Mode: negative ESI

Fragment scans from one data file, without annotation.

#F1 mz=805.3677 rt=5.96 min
94.9398:2 253.2079:2 255.2324:7 301.2158:2 389.2071:7 433.2216:2 438.1972:4 440.2261:5 450.2440:7 450.2589:19 452.2468:5 452.2736:100 464.5110:4 467.3335:9 551.2528:4 718.4488:20 802.8878:2 802.9355:5

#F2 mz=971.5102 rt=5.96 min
450.2620:13 474.2348:8 474.2623:53 693.2780:4 925.5215:8 971.5193:100

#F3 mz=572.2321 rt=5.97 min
61.9867:26 96.9575:64 196.0338:52 236.0228:13 255.2216:26 277.1949:13 277.2089:52 405.2631:11 450.2476:13 474.2292:13 474.2597:100 474.2964:26 506.2776:11 510.2757:26 559.2275:11 572.2352:26

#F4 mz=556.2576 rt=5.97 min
180.0174:1 196.0335:14 214.0417:1 214.0479:4 277.2132:100 472.7724:3 474.2561:79 498.2685:1

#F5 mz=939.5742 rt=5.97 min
214.0397:3 450.2352:4 450.2471:24 452.2589:7 466.3181:11 474.2409:7 474.2592:15 569.9044:4 927.5587:4 936.6094:7 939.5830:100

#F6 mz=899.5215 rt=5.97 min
227.1964:13 424.2169:13 424.2371:52 452.2862:11 474.2628:100 779.4952:11

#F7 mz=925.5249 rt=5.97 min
253.2080:3 277.2178:2 450.2560:84 452.2827:9 472.2387:2 472.7388:1 474.2561:100 925.5259:52

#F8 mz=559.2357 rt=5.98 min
59.0120:4 61.9866:50 196.0375:14 225.0252:2 277.2133:66 280.2301:4 324.7520:2 474.2286:2 474.2531:100 477.2950:4 497.2606:4 517.2778:2 559.2368:26

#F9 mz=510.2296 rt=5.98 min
61.9889:11 101.0235:10 172.0584:23 251.1519:10 255.2328:100 452.2474:11 452.2743:73

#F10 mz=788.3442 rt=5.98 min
236.1044:3 281.2362:3 419.2261:3 419.2434:7 448.8371:3 450.2620:100 451.2658:7 656.2931:3 701.4884:17 701.5181:52 744.4744:3 786.0615:3

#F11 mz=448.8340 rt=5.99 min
59.0110:100 61.9833:49 134.9809:43 215.0344:49 224.0204:43 241.2110:49 252.1978:100 253.2082:100 256.2243:100 297.1585:43 377.2356:43 438.2915:100

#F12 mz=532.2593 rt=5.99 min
196.0315:8 236.0181:1 253.2101:100 450.2528:78 474.2406:1 474.2498:2 532.2640:3

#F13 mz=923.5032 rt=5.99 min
391.2253:10 450.2476:100 470.2078:11 503.2012:10 855.7953:10 920.5823:11

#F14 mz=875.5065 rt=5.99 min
227.1959:7 424.2162:7 424.2364:100 426.2153:6 450.2528:66 785.4280:7 816.2967:6 831.5596:21

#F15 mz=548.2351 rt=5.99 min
61.9876:14 96.9531:14 250.9536:7 253.2168:82 423.0668:6 450.2528:66 452.2914:14 466.3179:100

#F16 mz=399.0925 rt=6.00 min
45.9951:5 61.9866:100 96.0119:4 201.0370:4 306.2800:4

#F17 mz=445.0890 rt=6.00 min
59.0098:15 59.0152:15 61.9877:100 168.9839:13 221.0544:15 223.0217:31

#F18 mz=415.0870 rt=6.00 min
59.0153:3 61.9844:100

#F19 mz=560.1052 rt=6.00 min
61.9869:100 196.0301:6 236.0273:6 277.2207:6 278.2214:17 281.2485:12 474.2414:6 475.2747:29 478.2953:23

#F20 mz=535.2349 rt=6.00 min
61.9854:26 166.0747:1 196.0334:34 199.1574:1 236.0181:1 253.2146:95 255.2212:3 256.2330:6 338.1948:3 450.2558:100 453.2617:8 453.2856:5 535.2428:19

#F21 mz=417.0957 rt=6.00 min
61.9854:100 71.0093:1 186.9881:1 259.1088:1 281.2571:3 345.1082:1

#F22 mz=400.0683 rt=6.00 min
61.9855:100

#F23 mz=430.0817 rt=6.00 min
59.0117:5 61.9863:100 244.0530:4

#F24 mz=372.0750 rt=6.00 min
59.0130:1 61.9865:100 149.0065:1

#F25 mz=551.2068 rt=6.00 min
146.9618:7 196.0433:17 251.9993:7 253.2079:100 294.0056:7 381.1366:7 423.1217:7 450.2439:43 450.2618:25 453.2886:17 466.3210:25 475.7695:7

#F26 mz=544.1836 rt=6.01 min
61.9854:100 152.9942:2 279.2281:2 475.2558:2

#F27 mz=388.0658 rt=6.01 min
59.0144:20 61.9868:100 87.0092:20

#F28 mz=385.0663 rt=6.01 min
59.0066:15 59.0109:100 61.9844:41 141.0127:6 258.9082:6 324.1203:6

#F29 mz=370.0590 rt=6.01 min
59.0088:8 59.0163:4 61.9855:100 218.2145:3

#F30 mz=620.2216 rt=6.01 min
61.9843:18 146.9652:100 188.0180:5 316.0078:5 429.1167:5 480.3003:5 535.2266:6 535.2396:12

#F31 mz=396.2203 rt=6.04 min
60.0132:40 109.0367:17 183.0232:17 199.1637:100 248.9201:17 311.1736:40

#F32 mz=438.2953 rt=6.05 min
78.9546:11 140.0100:14 154.0026:1 196.0378:5 241.2134:65 377.2387:12 395.2568:1 438.2920:100

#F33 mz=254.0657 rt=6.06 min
45.9922:1 61.9865:100

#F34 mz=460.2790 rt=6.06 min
61.9855:4 78.9570:6 135.9754:1 140.0082:6 349.0269:1 399.2245:7 460.2788:100

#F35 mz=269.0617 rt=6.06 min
59.0120:3 61.9855:100 99.0813:1 123.0824:1 205.1540:1 251.1897:1

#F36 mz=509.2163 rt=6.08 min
173.0424:8 196.0357:18 214.0358:18 227.2047:96 281.2435:9 411.1591:8 424.2370:100 427.7060:8 449.3310:9 509.2177:18

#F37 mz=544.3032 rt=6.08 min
61.9855:100 481.3069:4

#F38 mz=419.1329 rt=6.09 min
61.9844:100 123.0761:2 194.0742:2 358.9759:2

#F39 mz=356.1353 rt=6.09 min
60.0174:2 61.9843:20 119.9427:2 123.0386:8 134.0468:4 194.0761:100

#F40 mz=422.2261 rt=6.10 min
61.9854:21 201.0329:9 225.1789:100

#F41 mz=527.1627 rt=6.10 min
57.9733:4 61.9877:100 424.2427:4

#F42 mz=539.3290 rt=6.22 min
55.0146:4 55.0177:4 99.0058:100 129.9991:4 279.2191:4 356.1029:4 382.1705:4 431.9646:4 521.2396:4

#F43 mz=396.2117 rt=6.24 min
59.0142:8 89.0242:2 196.0338:8 199.1636:100 214.0379:3

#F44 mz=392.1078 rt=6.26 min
44.9966:2 59.0119:6 61.9854:8 107.0458:2 116.9438:2 123.0385:4 135.9735:2 184.0681:2 194.0778:100 207.0104:2 221.9480:2 228.0573:2 262.8849:2 313.8440:2 356.1126:2

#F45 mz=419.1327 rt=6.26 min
61.9854:100 194.0778:10

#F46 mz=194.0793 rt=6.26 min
58.0278:33 107.0286:67 120.0427:29 123.0387:33 134.0436:67 149.0529:33 178.0407:33 179.0550:67 179.0681:100

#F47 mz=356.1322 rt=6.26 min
61.9854:1 123.0447:11 135.0410:1 194.0778:100

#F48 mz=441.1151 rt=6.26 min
59.0109:38 85.9951:3 123.0418:3 141.0293:2 181.1204:1 194.0781:100 378.8751:3

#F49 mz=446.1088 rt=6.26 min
59.0120:6 61.9877:24 210.0130:2 248.9595:3 248.9772:6 253.2124:9 283.0270:3 283.0459:15 284.0453:33 400.0905:2 446.1123:100

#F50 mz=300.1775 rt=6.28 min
99.0056:100 224.0242:4

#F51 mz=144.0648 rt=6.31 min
60.0098:9 61.9865:100

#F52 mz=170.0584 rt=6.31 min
45.9912:5 88.0393:100 134.0435:18

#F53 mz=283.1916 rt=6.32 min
59.0087:18 59.0119:88 61.9876:53 108.0309:5 157.0380:12 201.0230:18 221.1839:100 265.1650:6 265.1741:34 265.9927:12

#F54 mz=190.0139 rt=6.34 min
41.9973:100 59.0098:32 59.0141:65 65.0060:32 76.9650:27 112.0323:32 112.0368:100 129.0905:32

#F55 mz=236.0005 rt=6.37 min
41.9966:1 41.9984:4 61.9901:43 100.0039:1 108.0196:36 131.0348:1 148.0255:1 151.0278:100 151.2002:3 162.0552:1

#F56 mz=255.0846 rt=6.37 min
56.0485:2 59.0130:9 61.9865:100 67.0167:2 150.0049:2 150.0152:4 154.9352:2 173.0109:6 237.2202:4

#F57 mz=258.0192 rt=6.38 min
41.9963:7 59.9946:7 61.9876:51 67.9988:15 86.0249:3 94.0030:100 95.0082:19 97.9975:4 105.9859:15 112.0144:11 161.0347:4 172.0084:52 197.9613:4

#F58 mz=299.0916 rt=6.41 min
59.0130:100 59.9957:1 61.9854:6 79.9536:8 135.0769:1 156.9781:5 173.0090:20 183.0076:20 216.9993:21 223.0238:64 239.0649:3 281.2431:1 299.0938:74

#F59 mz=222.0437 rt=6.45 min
61.9833:49 61.9877:100 92.9992:43

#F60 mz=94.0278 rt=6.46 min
41.9956:88 64.0190:100

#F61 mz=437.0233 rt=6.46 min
61.9854:7 72.0417:3 88.0367:13 135.0264:3 146.9618:16 169.0586:100 255.1539:3 267.0621:18 352.0418:7

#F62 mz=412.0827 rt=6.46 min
45.0006:4 100.0375:4 135.0283:100 233.9990:4 267.0742:89 352.0216:5

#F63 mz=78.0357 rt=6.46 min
40.4613:100

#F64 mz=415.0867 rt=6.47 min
45.9903:1 61.9865:100 135.0182:1 157.0063:3 220.0002:3 225.9605:1 352.0341:3

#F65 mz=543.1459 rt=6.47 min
61.9821:14 113.0309:13 135.0296:73 267.0714:13 376.9982:13 407.0919:100

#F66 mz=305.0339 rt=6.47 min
41.9982:9 59.0098:45 61.9866:22 87.0470:9 92.0222:22 97.0251:11 99.0463:9 123.0434:9 135.0216:34 135.0298:100 159.0417:11 160.9049:9 172.9907:22 207.0127:9 226.9402:11 241.9785:9 267.0577:11 267.0738:45

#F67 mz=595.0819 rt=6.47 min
59.0154:20 135.0300:17 146.9605:20 222.9634:20 267.0740:60 324.0219:17 327.0241:60 330.9966:40 403.0459:17 450.0180:17 460.8958:20 463.0368:100 463.0700:40 513.0903:17 595.0754:20

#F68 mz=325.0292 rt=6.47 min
59.0119:45 61.9876:5 99.0015:2 108.0163:5 113.0279:2 116.9439:2 146.0567:1 151.0257:100 160.9297:2 181.1543:1 210.0374:1 236.9092:1 265.0324:1 296.0009:1

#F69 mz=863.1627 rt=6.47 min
136.0342:4 267.0623:9 267.0715:23 364.2849:5 557.1354:100 573.1277:9 595.0926:45 595.1200:9 863.1696:88

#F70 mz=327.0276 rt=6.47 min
59.0122:10 59.0154:42 61.9901:42 97.0654:9 101.0250:10 113.0267:21 123.0296:9 135.0332:100 149.0497:9 251.1652:9 267.0717:42 299.2640:9

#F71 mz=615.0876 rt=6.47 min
225.1849:17 267.0666:40 306.8592:17 325.0222:100 359.1957:17 459.0535:17 542.8842:17 557.1411:60

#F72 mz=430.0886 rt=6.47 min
59.0088:4 61.9877:100 168.0770:2 177.9902:2 200.0415:2 214.9664:2 232.1266:2 235.9751:9 253.9789:2 267.0623:2 293.1115:2 306.0025:2 390.9501:2

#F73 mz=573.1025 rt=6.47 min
135.0281:4 267.0692:100 309.0213:3 415.0483:1 441.0509:4 573.1042:14

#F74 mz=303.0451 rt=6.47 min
59.0098:1 73.0299:3 135.0281:100 267.0646:54
